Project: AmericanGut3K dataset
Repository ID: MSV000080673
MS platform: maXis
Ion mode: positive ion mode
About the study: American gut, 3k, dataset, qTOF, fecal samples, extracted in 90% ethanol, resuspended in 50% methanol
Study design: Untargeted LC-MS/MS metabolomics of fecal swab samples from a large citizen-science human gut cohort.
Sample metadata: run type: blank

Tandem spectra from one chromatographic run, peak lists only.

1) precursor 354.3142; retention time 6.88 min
331.3000:100 131.0887:28 295.2800:26 332.3183:26 113.0774:25 147.0808:21 261.2314:20 77.0022:19 217.0536:19 313.2996:16 337.2819:16 133.0847:14 317.8642:14 148.0878:13

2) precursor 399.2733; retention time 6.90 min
399.2675:100 168.0569:31 378.0050:22 338.2375:18 397.3032:17 233.0133:16 299.1633:16 213.2029:15

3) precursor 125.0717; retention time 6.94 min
125.0707:100 85.0396:14

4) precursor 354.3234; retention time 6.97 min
331.3009:100 295.2834:18 349.3175:17 129.0759:16 251.2415:13 313.2944:13 332.3042:11 131.0898:10 168.1881:8 331.2543:8 294.8701:7 76.9966:7 97.1015:7 147.0843:7

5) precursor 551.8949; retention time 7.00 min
117.0832:100 407.2979:89 101.0934:86 81.0313:83 157.1059:83 302.2017:80 368.8948:80 547.1817:77 186.1203:71 272.8644:71 513.1451:69 233.1787:66 480.6560:66 434.9552:63

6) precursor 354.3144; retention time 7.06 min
331.3000:100 354.3189:65 313.2923:29 332.3094:29 113.0773:14 75.0255:13 117.0741:11 153.1742:10 123.1150:9 95.0098:9 97.1088:8 121.0665:8 93.0324:7 147.0837:7

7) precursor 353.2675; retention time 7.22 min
331.2999:100 313.2906:50 353.2682:48 332.3038:21 99.0619:17 145.1038:13 75.0256:12 251.2804:11 79.0511:9 270.2269:9 104.0558:9 139.1452:9 303.2708:9 121.0729:9

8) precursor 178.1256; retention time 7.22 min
119.0493:100 91.0541:40 137.0685:26 136.0848:24 161.9866:23

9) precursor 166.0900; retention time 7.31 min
124.0859:100 125.0858:21 150.0648:16 82.0693:10 149.0835:8

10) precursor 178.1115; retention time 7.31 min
119.0495:100 91.0541:75 150.0553:45 162.0212:45 92.1205:26

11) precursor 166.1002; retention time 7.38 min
166.0978:100 124.0872:49 83.0598:12 150.0671:11 125.0826:9 151.0113:8 126.0682:7 109.0779:6 84.0456:6 123.0821:5 125.0664:5 148.0873:5

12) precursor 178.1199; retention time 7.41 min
119.0536:100 91.0533:26

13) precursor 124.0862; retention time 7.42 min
124.0875:100 83.0608:1

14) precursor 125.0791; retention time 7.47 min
125.0788:100 112.9376:22

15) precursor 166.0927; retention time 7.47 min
124.0866:100 148.0833:11 125.0808:10 107.0622:10 124.0101:7 84.0458:6 104.9564:5 126.0823:5

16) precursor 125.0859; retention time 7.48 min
125.0890:100 99.0640:13 83.0598:10

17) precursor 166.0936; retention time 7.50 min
166.0970:100 124.0859:72 125.0913:11 149.0813:7 91.0312:6 151.0153:5 107.0573:5 125.0665:5 152.9652:4

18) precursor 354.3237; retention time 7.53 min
331.3035:100 354.3189:49 313.2889:28 131.0892:18 332.3128:15 77.0056:12 147.0865:11 349.3130:10 125.0977:10 101.0401:10 314.2940:9 75.0254:8 315.2709:7 352.2594:7

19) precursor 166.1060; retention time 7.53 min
124.0867:100 125.0821:28 83.0600:10 125.9683:9 138.0676:8 107.0588:7 140.9525:7

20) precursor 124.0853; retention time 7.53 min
124.0865:100 83.0611:5 106.0258:2

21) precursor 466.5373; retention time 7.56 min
466.5310:100 313.8036:7 242.2839:6 300.8321:6

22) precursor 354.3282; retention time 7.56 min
331.3019:100 332.3073:24 99.0606:13 310.1011:8 172.0880:8 313.2906:8 75.0252:7 77.0067:7 193.1772:7 338.3398:6 211.2072:6 141.1127:5 267.0999:5 97.0477:5

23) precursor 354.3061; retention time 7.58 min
331.3001:100 332.3050:40 313.2930:37 75.0259:32 131.0880:30 349.3139:21 99.0596:21 147.0800:18 314.2903:15 113.0756:14 117.0754:14 127.0975:11 331.2244:11 121.0646:10

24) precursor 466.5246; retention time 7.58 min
242.2867:100 394.2657:66 451.1639:66 219.1771:58 103.0698:56 384.7347:42 282.2737:40 407.2419:40 447.2208:40 218.1655:32

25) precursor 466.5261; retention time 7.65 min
167.1813:100 349.1666:84 270.0110:78 337.7930:78 351.2202:72 449.3738:72 177.1147:69 352.1197:53

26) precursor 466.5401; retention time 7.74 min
466.5421:100 242.2844:20 137.0344:10 220.1209:10 348.2252:8 167.0610:8 282.0510:6

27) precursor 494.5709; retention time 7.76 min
494.5678:100 214.1520:11 439.1159:11 112.1225:10 318.7774:9 98.9830:8 451.3589:8 214.1801:7 411.0830:7 216.8846:6 492.5658:6 112.9833:5 492.0197:5

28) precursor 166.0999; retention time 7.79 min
166.0966:100 124.0870:86 148.0876:20 150.0634:9 124.0658:8 125.0693:7 149.0831:6 142.9666:6 125.0909:5 84.0416:5

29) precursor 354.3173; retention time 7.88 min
331.3028:100 354.3206:33 313.2896:32 332.3017:19 145.1013:11 131.0833:11 147.0782:8 99.0618:7 115.0376:7 349.3374:7 127.0975:6 154.1745:6 261.3003:6 120.0851:6

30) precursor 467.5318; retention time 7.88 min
242.2861:100 123.0766:97 140.9047:89 407.2302:86 184.8747:80 231.2036:80 465.2700:71 410.6714:69 279.0940:60 283.1741:60

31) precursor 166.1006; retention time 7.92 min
166.0977:100 124.0867:54 83.0627:12 125.0805:8 153.9599:6 84.0421:6 150.0675:5

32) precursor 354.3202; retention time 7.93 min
331.3018:100 354.3149:27 332.3092:18 99.0606:15 313.2950:15 97.0465:14 95.0137:12 314.2890:10 77.0057:9 331.2583:8 295.2845:7 145.0742:7 131.0875:6 171.1200:6

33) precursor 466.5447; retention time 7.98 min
408.1263:100 299.0632:98 239.2043:83 462.1073:50 356.0750:41 224.0271:39

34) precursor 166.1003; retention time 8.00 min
166.0980:100 124.0874:75 125.0740:12 107.0612:5

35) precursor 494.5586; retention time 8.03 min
492.5702:100 391.1788:72 200.1319:69 181.0899:62

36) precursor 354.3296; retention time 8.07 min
331.3006:100 332.2993:24 101.0404:17 113.0769:16 295.2836:16 313.2845:16 168.1297:12 187.1516:12 314.3007:11 117.0706:11 284.8199:11 99.0639:10 282.3004:9 133.0821:9

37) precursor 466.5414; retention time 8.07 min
466.5355:100 267.1439:5 374.3409:4 204.0772:3 402.2029:3 269.0916:3 464.5099:2 242.2867:2

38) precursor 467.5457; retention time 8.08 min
467.5408:100 190.8821:9 414.8060:9 465.3207:9 308.1705:8 255.2908:7 443.8498:7 396.9845:6 408.2534:6 416.3892:5 202.9610:5

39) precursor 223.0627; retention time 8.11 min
223.0663:100 207.0381:73 200.9705:49 209.0083:41 190.9999:35 182.9607:21 135.0367:20 156.9824:19 207.0824:18 199.9589:17 206.9859:17 155.9739:16 114.9437:13 137.9704:13

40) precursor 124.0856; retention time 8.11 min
124.0868:100 83.0597:5 113.9417:1 102.9479:1

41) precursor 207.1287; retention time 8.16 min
148.0852:100 165.1118:93 166.0988:43 136.1270:38 103.0568:29 124.0829:29 164.1025:27 191.1409:21

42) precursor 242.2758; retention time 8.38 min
85.1003:100 132.0710:52 139.1046:50 200.0875:43 200.8716:41 186.0888:28

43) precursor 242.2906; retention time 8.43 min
94.0402:100 209.1592:58

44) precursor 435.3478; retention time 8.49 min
98.9845:100 433.2926:12 267.1707:9 212.0088:8 195.1211:6 229.1965:6 299.8005:6 99.1208:6 199.1448:6 237.1661:6 279.0845:6 378.1385:6 389.1027:6 116.9941:5

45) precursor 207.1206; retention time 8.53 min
207.1245:100 165.1117:48 166.0971:23 126.0973:9 83.0568:8 149.1375:8 149.0867:7 191.1377:7 163.0937:7 125.0746:5

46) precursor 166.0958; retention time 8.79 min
166.0977:100 124.0865:62 125.0872:12 84.0418:8 83.0587:6 107.0609:5 84.0803:5 124.0387:4 82.0667:4 148.0880:3

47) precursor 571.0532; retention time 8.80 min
571.0554:100 115.0717:13 482.1009:12 137.0968:12 429.2844:10 239.9544:10 365.8401:10 244.8421:9 569.0759:9 81.0312:9 82.0354:9 243.0518:9 302.1298:9 331.2169:8

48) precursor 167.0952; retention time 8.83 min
124.0875:100 167.0973:30 125.0736:18 150.0649:10 124.0558:6 85.0384:5 149.0247:4 142.9651:3

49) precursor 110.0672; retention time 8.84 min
110.0712:100 97.0100:8 83.0628:7 88.0047:7 96.0108:5

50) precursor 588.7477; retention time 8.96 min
310.3119:100 554.3641:95 531.2380:86 564.4067:86 186.0562:79 234.9749:79 291.2281:77 77.0565:70 493.2536:70 561.9631:67 246.9802:65 275.8813:65 585.4595:65 209.0727:60

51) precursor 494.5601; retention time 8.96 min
494.5659:100 492.5640:4 162.9166:3 86.0260:3 282.8224:3 87.0432:2 284.8261:2 99.0818:2 79.0158:2 185.0720:2 370.4384:2 434.3979:2 365.1713:2 110.0652:2

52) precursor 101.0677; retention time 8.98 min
101.0707:100 100.0750:12 100.9695:5 101.2296:3

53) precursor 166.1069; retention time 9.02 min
124.0873:100 84.0444:13 125.0830:13 148.0857:6 81.0437:4 83.0583:4 138.0719:4 123.1218:3 126.0926:3

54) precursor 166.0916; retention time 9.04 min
124.0870:100 125.0697:24 148.0871:18 84.0444:17 97.0525:5 119.0578:3

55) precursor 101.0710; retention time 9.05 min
101.0711:100 100.0762:12

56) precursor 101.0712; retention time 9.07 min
101.0708:100 100.0701:15 100.0510:5

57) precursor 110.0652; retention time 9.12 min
92.0521:100

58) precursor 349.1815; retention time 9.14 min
349.1805:100 181.0979:11 207.1491:11 237.1117:9 80.9468:7 177.0881:7 347.2503:6 208.9082:6 239.0896:6

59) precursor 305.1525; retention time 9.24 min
303.1330:100 80.9486:55 113.0598:55 146.0538:53 302.7817:53 251.1070:51 122.0705:49 202.9115:49 263.1036:43 167.0596:41 285.1848:41 303.2613:41 276.0690:39 212.2404:37

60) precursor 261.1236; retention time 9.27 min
91.9850:100 153.0591:47 193.0839:45 153.1451:42 179.0931:42 245.1429:42 118.0800:36 218.0949:36 241.2364:35
